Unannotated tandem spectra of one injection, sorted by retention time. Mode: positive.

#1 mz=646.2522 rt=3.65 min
297.1126, 100 / 335.1281, 19 /
137.0597, 18 / 298.1160, 17 /
201.0911, 15 / 187.0756, 15 /
321.1130, 14 / 333.1133, 12 /
347.1281, 8 / 299.1246, 8 /
521.1960, 7 / 175.0762, 7 /
265.0860, 5 / 303.1025, 5 /
309.1132, 5 / 307.0967, 5 /
349.1433, 5 / 336.1313, 4 /
323.1280, 4 / 291.1023, 4 /
507.1809, 4 / 317.1174, 4

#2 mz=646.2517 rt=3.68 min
297.1126, 100 / 298.1158, 18 /
335.1284, 17 / 137.0600, 16 /
201.0914, 16 / 187.0758, 15 /
321.1127, 14 / 333.1125, 11 /
299.1256, 8 / 347.1291, 7 /
265.0864, 7 / 175.0759, 6 /
521.1949, 6 / 303.1019, 5 /
307.0962, 5 / 317.1167, 4 /
336.1325, 4 / 291.1017, 4 /
323.1280, 4 / 507.1802, 4 /
309.1128, 4 / 349.1435, 3

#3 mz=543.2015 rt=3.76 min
151.0399, 100 / 279.0012, 12 /
191.0706, 12 / 137.0589, 11 /
417.1349, 11 / 322.1168, 11 /
192.0733, 10 / 175.0753, 8 /
318.1227, 7 / 317.1192, 7 /
350.1482, 6 / 335.1291, 6 /
541.1865, 6 / 152.0427, 6 /
369.0333, 6 / 277.0018, 5 /
418.1333, 5 / 334.1151, 5 /
359.1300, 5 / 163.0748, 5 /
321.1132, 5 / 336.1295, 5

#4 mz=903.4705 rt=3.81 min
903.4735, 100 / 151.0404, 5 /
138.0527, 2 / 463.1427, 2 /
126.0572, 1 / 204.0880, 1 /
901.4467, 1 / 185.1322, 1 /
274.0933, 1 / 855.1404, 1

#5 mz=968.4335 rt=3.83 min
822.3969, 100 / 823.3991, 59 /
396.1815, 19 / 824.4025, 16 /
968.4328, 16 / 820.3800, 8 /
465.2398, 7 / 147.0436, 6 /
613.2891, 5 / 821.3859, 5 /
825.4028, 4 / 670.3467, 4 /
397.1850, 4 / 816.3882, 4 /
410.1961, 3

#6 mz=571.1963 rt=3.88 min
151.0391, 100 / 137.0598, 77 /
525.1894, 23 / 175.0391, 20 /
571.1948, 19 / 362.1155, 15 /
199.0735, 14 / 373.1422, 12 /
152.0425, 12 / 337.1060, 10 /
526.1948, 9 / 401.1405, 9 /
259.0969, 9 / 131.0492, 9 /
497.1974, 8 / 390.1431, 8 /
364.1284, 7 / 311.0932, 7 /
138.0637, 7 / 447.1436, 7 /
265.0851, 6 / 388.1313, 6

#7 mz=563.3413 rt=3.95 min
563.3388, 100 / 151.0392, 16 /
137.0584, 10 / 561.3659, 7 /
429.2328, 6 / 447.1981, 4 /
431.2448, 4

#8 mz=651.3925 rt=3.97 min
651.3943, 100 / 151.0744, 23 /
137.0595, 15 / 309.1114, 11 /
649.2797, 10 / 203.1075, 9 /
217.1224, 9 / 457.1646, 8 /
205.1218, 7 / 310.1147, 6 /
308.1075, 6 / 323.1299, 6 /
445.1645, 5 / 296.1089, 4 /
277.0832, 4 / 321.1101, 4 /
458.1689, 4 / 411.1329, 3 /
218.1239, 3 / 273.1128, 3 /
291.1021, 3 / 151.0418, 3

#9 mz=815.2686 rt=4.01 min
151.0390, 100 / 153.0546, 65 /
497.1610, 34 / 662.2159, 22 /
663.2164, 18 / 327.0882, 15 /
259.0970, 14 / 498.1607, 11 /
325.1057, 10 / 664.2213, 10 /
301.1114, 9 / 339.1237, 9 /
499.1805, 9 / 302.1108, 8 /
311.0973, 7 / 362.1160, 7 /
538.1700, 7 / 152.0449, 7 /
665.2250, 7 / 137.0634, 7 /
526.1620, 6 / 539.1785, 6

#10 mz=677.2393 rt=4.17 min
151.0389, 100 / 325.1079, 63 /
293.0810, 41 / 677.2384, 32 /
137.0598, 32 / 319.0971, 25 /
337.1427, 23 / 351.1250, 19 /
526.2007, 19 / 527.2047, 17 /
326.1101, 16 / 265.0860, 14 /
364.1308, 14 / 297.1121, 14 /
323.1265, 13 / 189.0552, 12 /
163.0741, 11 / 375.1231, 10 /
499.1730, 10 / 417.1350, 8 /
339.1266, 7 / 338.1474, 7

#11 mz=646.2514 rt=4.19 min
297.1130, 100 / 335.1278, 47 /
201.0923, 41 / 137.0592, 33 /
187.0746, 29 / 321.1138, 29 /
333.1129, 26 / 175.0763, 22 /
298.1163, 22 / 521.1955, 17 /
317.1186, 16 / 347.1287, 16 /
309.1102, 14 / 299.1268, 11 /
323.1258, 10 / 265.0875, 10 /
303.1023, 9 / 307.0964, 9 /
202.0930, 9 / 349.1448, 8 /
213.0929, 8 / 469.1619, 8

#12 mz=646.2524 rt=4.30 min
297.1122, 100 / 201.0913, 57 /
187.0755, 51 / 333.1133, 37 /
335.1292, 28 / 137.0602, 25 /
321.1122, 25 / 347.1290, 19 /
298.1162, 19 / 299.1276, 18 /
521.1967, 17 / 175.0766, 14 /
307.0986, 11 / 291.1000, 9 /
522.1989, 9 / 303.1044, 8 /
323.1280, 7 / 317.1179, 7 /
188.0790, 7 / 267.1016, 7 /
309.1112, 7 / 361.1434, 6

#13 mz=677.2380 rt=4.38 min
151.0390, 100 / 525.1871, 99 /
524.1841, 94 / 137.0601, 78 /
362.1155, 71 / 401.1378, 71 /
363.1201, 40 / 526.1937, 35 /
350.1642, 33 / 493.1643, 32 /
364.1294, 30 / 523.1756, 28 /
507.1843, 25 / 259.0946, 18 /
131.0493, 17 / 402.1399, 16 /
159.0443, 16 / 239.0705, 15 /
313.1038, 15 / 350.6657, 13 /
494.1676, 13 / 277.0880, 12

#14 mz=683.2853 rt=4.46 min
357.1331, 100 / 151.0754, 90 /
233.0807, 77 / 311.1289, 66 /
327.1579, 59 / 151.0395, 59 /
137.0594, 51 / 203.1053, 43 /
358.1392, 28 / 312.1338, 20 /
189.0922, 15 / 339.1223, 13 /
353.1679, 12 / 205.0892, 12 /
165.0907, 11 / 328.1610, 10 /
234.0853, 9 / 281.1130, 8 /
204.1112, 8 / 205.1176, 8 /
313.1465, 7 / 152.0804, 6

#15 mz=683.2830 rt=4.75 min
321.0771, 100 / 353.0998, 54 /
322.0803, 32 / 151.0387, 20 /
175.1128, 19 / 354.1068, 16 /
233.0809, 11 / 165.0901, 10 /
205.1199, 9 / 203.1084, 9 /
189.1266, 9 / 135.0442, 8 /
137.0586, 7 / 265.0842, 6 /
311.1613, 6 / 665.2788, 6 /
293.0775, 6 / 294.0864, 5 /
173.0628, 5 / 324.1295, 4 /
473.1846, 4 / 355.1170, 4

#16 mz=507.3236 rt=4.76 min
383.2465, 100 / 384.2527, 39 /
507.3201, 17 / 385.2578, 7 /
488.4189, 6 / 382.2400, 5 /
203.1064, 5 / 126.0912, 5 /
159.0826, 4 / 505.3840, 4 /
151.0413, 3

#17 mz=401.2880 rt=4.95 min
401.2885, 100 / 115.9619, 14 /
119.9547, 6 / 133.9714, 5 /
117.9603, 5 / 373.9655, 4 /
118.9650, 4 / 128.9589, 4 /
131.9783, 3 / 159.9708, 3 /
311.9558, 3 / 296.2959, 3 /
247.9326, 3 / 177.9792, 2 /
116.9703, 2 / 245.9397, 2 /
289.9507, 2

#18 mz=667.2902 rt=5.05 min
137.0609, 100 / 165.0902, 33 /
339.1230, 30 / 151.0399, 26 /
151.0750, 25 / 622.0312, 25 /
203.1064, 13 / 340.1248, 13 /
205.1218, 10 / 665.2737, 10 /
473.1634, 9 / 667.2859, 8 /
177.0923, 8 / 166.0950, 8 /
138.0638, 7 / 307.0972, 6 /
217.1191, 6 / 159.0802, 6 /
353.1395, 6 / 122.0382, 6 /
217.0883, 5 / 171.0764, 5

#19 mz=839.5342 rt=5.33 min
839.5342, 100 / 115.9641, 1

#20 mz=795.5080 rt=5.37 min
795.5062, 100 / 326.1755, 4 /
729.9393, 3

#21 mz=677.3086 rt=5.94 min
677.3089, 100 / 351.1579, 10 /
349.1487, 4 / 159.0366, 4 /
350.1511, 3

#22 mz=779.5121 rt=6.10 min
779.5150, 100 / 377.2640, 2

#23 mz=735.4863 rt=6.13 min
735.4867, 100 / 403.2887, 6 /
377.2661, 6 / 109.1008, 4

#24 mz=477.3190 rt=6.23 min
306.2798, 100 / 477.3184, 50 /
307.2822, 22

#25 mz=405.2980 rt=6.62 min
403.2816, 100 / 337.2044, 16 /
319.1930, 10 / 343.2602, 4 /
338.2069, 3

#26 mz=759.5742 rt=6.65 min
403.2829, 100 / 404.2856, 25 /
379.2820, 24 / 380.2847, 6 /
405.2882, 5

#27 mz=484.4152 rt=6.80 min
484.4149, 100 / 482.3997, 9 /
196.1301, 3 / 208.1362, 3 /
481.2582, 2 / 162.0931, 1

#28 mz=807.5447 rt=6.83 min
807.5450, 100 / 805.5543, 12 /
659.2861, 8 / 729.1989, 3 /
660.2896, 2 / 747.2166, 2 /
727.1964, 2 / 637.3033, 2 /
661.2914, 2 / 731.2280, 2 /
728.2034, 1 / 731.1930, 1 /
730.2012, 1

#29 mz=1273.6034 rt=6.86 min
637.3055, 100 / 581.2413, 44 /
638.3095, 34 / 582.2470, 18 /
659.2894, 8 / 639.3061, 7 /
525.1754, 7 / 583.2513, 4

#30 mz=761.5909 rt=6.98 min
401.3006, 100 / 402.3038, 76 /
403.2844, 24 / 407.3127, 8 /
379.3172, 6 / 404.2841, 5 /
485.3598, 5 / 402.1390, 3
